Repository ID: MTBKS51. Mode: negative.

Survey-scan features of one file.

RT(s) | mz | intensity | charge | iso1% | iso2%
718 | 117.929 | 3.8e1 | - | - | -
719 | 125.931 | 3.5e1 | - | - | -
719 | 144.924 | 3.1e1 | - | - | -
719 | 135.898 | 6.5e0 | - | - | -
719 | 637.152 | 4.1e0 | - | - | -
720 | 162.984 | 1.3e1 | - | - | -
720 | 112.986 | 1.2e1 | - | - | -
720 | 113.930 | 9.4e0 | - | - | -
720 | 118.019 | 4.6e0 | - | - | -
721 | 199.856 | 1.8e1 | - | - | -
721 | 136.898 | 1.1e1 | - | - | -
722 | 118.993 | 1.1e1 | - | - | -
722 | 112.993 | 1.1e1 | - | - | -
723 | 128.927 | 1.1e1 | - | - | -
723 | 101.938 | 1.0e1 | - | - | -
723 | 297.150 | 1.0e1 | - | - | -
724 | 136.891 | 9.1e0 | - | - | -
724 | 270.796 | 4.1e0 | - | - | -
725 | 162.987 | 1.4e1 | - | - | -
725 | 144.923 | 2.8e1 | - | - | -
725 | 210.952 | 5.3e0 | - | - | -
726 | 172.867 | 1.2e1 | - | - | -
726 | 681.412 | 5.1e0 | - | - | -
727 | 311.166 | 1.8e1 | - | - | -
727 | 103.920 | 1.1e1 | - | - | -
727 | 127.870 | 6.0e0 | - | - | -
728 | 183.015 | 1.3e1 | - | - | -
728 | 265.151 | 6.1e0 | - | - | -
729 | 114.936 | 2.0e1 | - | - | -
729 | 128.931 | 6.1e0 | - | - | -
729 | 206.972 | 2.1e1 | - | - | -
730 | 272.795 | 1.2e1 | - | - | -
730 | 682.436 | 4.1e0 | - | - | -
731 | 125.930 | 3.4e1 | - | - | -
731 | 485.277 | 2.8e1 | - | - | -
731 | 206.976 | 2.2e1 | - | - | -
732 | 157.868 | 4.3e0 | - | - | -
732 | 122.896 | 4.1e0 | - | - | -
732 | 117.931 | 3.5e1 | - | - | -
732 | 136.894 | 1.5e1 | - | - | -
732 | 118.017 | 4.6e0 | - | - | -
733 | 101.931 | 1.3e1 | - | - | -
733 | 155.864 | 3.0e0 | - | - | -
734 | 200.857 | 1.4e1 | - | - | -
734 | 710.476 | 8.1e0 | - | - | -
734 | 144.924 | 3.2e1 | - | - | -
734 | 187.854 | 1.2e1 | - | - | -
734 | 129.935 | 6.1e0 | - | - | -
735 | 134.897 | 2.7e1 | - | - | -
735 | 102.948 | 2.5e1 | - | - | -
735 | 162.984 | 2.2e1 | - | - | -
735 | 112.984 | 1.2e1 | - | - | -
735 | 146.942 | 1.2e1 | - | - | -
736 | 143.989 | 8.1e0 | - | - | -
736 | 125.874 | 7.1e0 | - | - | -
736 | 101.940 | 1.2e1 | - | - | -
736 | 123.902 | 7.1e0 | - | - | -
737 | 172.863 | 1.8e1 | - | - | -
737 | 118.929 | 1.1e1 | - | - | -
737 | 457.783 | 5.1e0 | - | - | -
737 | 485.284 | 2.5e1 | - | - | -
737 | 134.892 | 2.1e1 | - | - | -
737 | 113.927 | 7.1e0 | - | - | -
738 | 837.477 | 2.0e1 | - | - | -
738 | 187.978 | 8.5e0 | - | - | -
738 | 199.851 | 2.2e1 | - | - | -
738 | 190.926 | 9.1e0 | - | - | -
738 | 709.505 | 8.5e0 | - | - | -
738 | 127.868 | 6.1e0 | - | - | -
739 | 171.873 | 9.1e0 | - | - | -
739 | 217.860 | 1.3e1 | - | - | -
739 | 741.454 | 1.1e1 | - | - | -
739 | 112.982 | 1.0e1 | - | - | -
740 | 137.011 | 2.9e1 | - | - | -
740 | 128.929 | 6.1e0 | - | - | -
740 | 767.619 | 3.0e0 | - | - | -
740 | 134.896 | 2.5e1 | - | - | -
741 | 217.864 | 1.3e1 | - | - | -
741 | 681.448 | 9.1e0 | - | - | -
742 | 134.986 | 1.1e1 | - | - | -
742 | 485.281 | 3.0e1 | 1 | 37 | -
743 | 114.937 | 1.8e1 | - | - | -
744 | 118.932 | 1.1e1 | - | - | -
744 | 178.984 | 9.4e0 | - | - | -
744 | 113.925 | 4.8e0 | - | - | -
744 | 445.239 | 1.1e1 | - | - | -
744 | 270.865 | 8.1e0 | - | - | -
745 | 117.932 | 2.9e1 | - | - | -
745 | 199.858 | 1.9e1 | - | - | -
745 | 710.499 | 6.1e0 | - | - | -
745 | 685.483 | 1.3e1 | - | - | -
745 | 112.988 | 8.1e0 | - | - | -
745 | 146.925 | 6.1e0 | - | - | -
746 | 144.924 | 2.8e1 | - | - | -
746 | 109.937 | 3.0e0 | - | - | -
746 | 183.015 | 1.5e1 | - | - | -
746 | 741.474 | 1.3e1 | - | - | -
747 | 486.289 | 1.1e1 | - | - | -
747 | 837.478 | 1.6e1 | - | - | -
748 | 137.007 | 2.3e1 | - | - | -
748 | 713.207 | 5.1e0 | - | - | -
748 | 312.173 | 7.1e0 | - | - | -
749 | 118.990 | 1.2e1 | - | - | -
749 | 173.876 | 1.0e1 | - | - | -
749 | 125.875 | 9.1e0 | - | - | -
749 | 477.189 | 5.7e0 | - | - | -
749 | 125.931 | 2.9e1 | - | - | -
749 | 216.856 | 1.8e1 | - | - | -
750 | 137.012 | 2.9e1 | - | - | -
750 | 681.451 | 1.5e1 | - | - | -
750 | 103.924 | 1.1e1 | - | - | -
750 | 187.981 | 6.5e0 | - | - | -
750 | 127.877 | 4.4e0 | - | - | -
751 | 801.541 | 4.1e0 | - | - | -
751 | 283.784 | 3.0e0 | - | - | -
751 | 176.858 | 9.1e0 | - | - | -
752 | 165.900 | 5.1e0 | - | - | -
752 | 199.851 | 2.3e1 | - | - | -
753 | 118.927 | 1.7e1 | - | - | -
753 | 125.932 | 3.2e1 | - | - | -
753 | 741.476 | 1.2e1 | - | - | -
754 | 117.927 | 2.9e1 | - | - | -
754 | 114.934 | 1.6e1 | - | - | -
757 | 190.930 | 5.1e0 | - | - | -
758 | 125.929 | 3.8e1 | - | - | -
758 | 134.893 | 1.9e1 | - | - | -
758 | 162.982 | 1.3e1 | - | - | -
758 | 313.088 | 4.1e0 | - | - | -
758 | 134.992 | 8.3e0 | - | - | -
758 | 104.934 | 4.1e0 | - | - | -
759 | 272.779 | 9.1e0 | - | - | -
759 | 103.919 | 8.4e0 | - | - | -
760 | 174.869 | 1.4e1 | - | - | -
760 | 122.894 | 4.1e0 | - | - | -
760 | 433.716 | 3.0e0 | - | - | -
760 | 114.938 | 2.1e1 | - | - | -
761 | 173.870 | 1.1e1 | - | - | -
761 | 113.924 | 7.1e0 | - | - | -
762 | 102.949 | 2.2e1 | - | - | -
762 | 146.936 | 1.4e1 | - | - | -
763 | 134.893 | 2.2e1 | - | - | -
763 | 145.920 | 8.1e0 | - | - | -
763 | 104.930 | 4.1e0 | - | - | -
764 | 272.792 | 1.2e1 | - | - | -
764 | 684.465 | 1.1e1 | - | - | -
764 | 136.892 | 1.2e1 | - | - | -
764 | 593.179 | 5.1e0 | - | - | -
765 | 183.012 | 9.1e0 | - | - | -
765 | 103.921 | 8.1e0 | - | - | -
765 | 125.876 | 5.1e0 | - | - | -
765 | 837.465 | 1.8e1 | - | - | -
765 | 145.933 | 1.1e1 | - | - | -
765 | 101.927 | 9.1e0 | - | - | -
765 | 189.854 | 5.7e0 | - | - | -
766 | 486.299 | 1.7e1 | - | - | -
766 | 206.973 | 1.7e1 | - | - | -
766 | 200.860 | 1.8e1 | - | - | -
766 | 112.986 | 1.4e1 | - | - | -
767 | 279.149 | 7.4e0 | - | - | -
768 | 129.928 | 7.1e0 | - | - | -
769 | 311.167 | 4.0e1 | - | - | -
769 | 125.931 | 3.3e1 | - | - | -
769 | 174.863 | 1.4e1 | - | - | -
769 | 173.868 | 6.0e0 | - | - | -
770 | 705.435 | 1.3e1 | - | - | -
770 | 162.981 | 1.1e1 | - | - | -
771 | 741.456 | 2.4e1 | - | - | -
772 | 200.864 | 1.2e1 | - | - | -
772 | 128.931 | 8.7e0 | - | - | -
772 | 707.444 | 1.5e1 | - | - | -
773 | 127.938 | 8.1e0 | - | - | -
773 | 168.985 | 5.1e0 | - | - | -
773 | 705.426 | 1.4e1 | - | - | -
773 | 118.994 | 5.8e0 | - | - | -
773 | 925.209 | 4.1e0 | - | - | -
774 | 178.985 | 1.1e1 | - | - | -
774 | 685.471 | 1.0e1 | - | - | -
775 | 126.927 | 5.3e0 | - | - | -
775 | 198.860 | 9.1e0 | - | - | -
776 | 486.284 | 2.8e1 | - | - | -
776 | 837.481 | 2.0e1 | - | - | -
776 | 217.859 | 7.1e0 | - | - | -
776 | 839.466 | 1.5e1 | - | - | -
776 | 279.162 | 7.1e0 | - | - | -
776 | 316.871 | 6.2e0 | - | - | -
776 | 169.877 | 4.1e0 | - | - | -
777 | 199.850 | 2.2e1 | - | - | -
777 | 172.866 | 9.1e0 | - | - | -
777 | 838.474 | 1.2e1 | - | - | -
778 | 112.984 | 1.3e1 | - | - | -
778 | 109.945 | 8.1e0 | - | - | -
778 | 710.479 | 7.1e0 | - | - | -
778 | 118.928 | 1.3e1 | - | - | -
778 | 743.483 | 1.3e1 | - | - | -
778 | 312.183 | 7.1e0 | - | - | -
779 | 134.897 | 2.6e1 | - | - | -
779 | 162.984 | 1.3e1 | - | - | -
779 | 123.900 | 5.1e0 | - | - | -
779 | 418.951 | 4.1e0 | - | - | -
779 | 637.168 | 1.0e1 | - | - | -
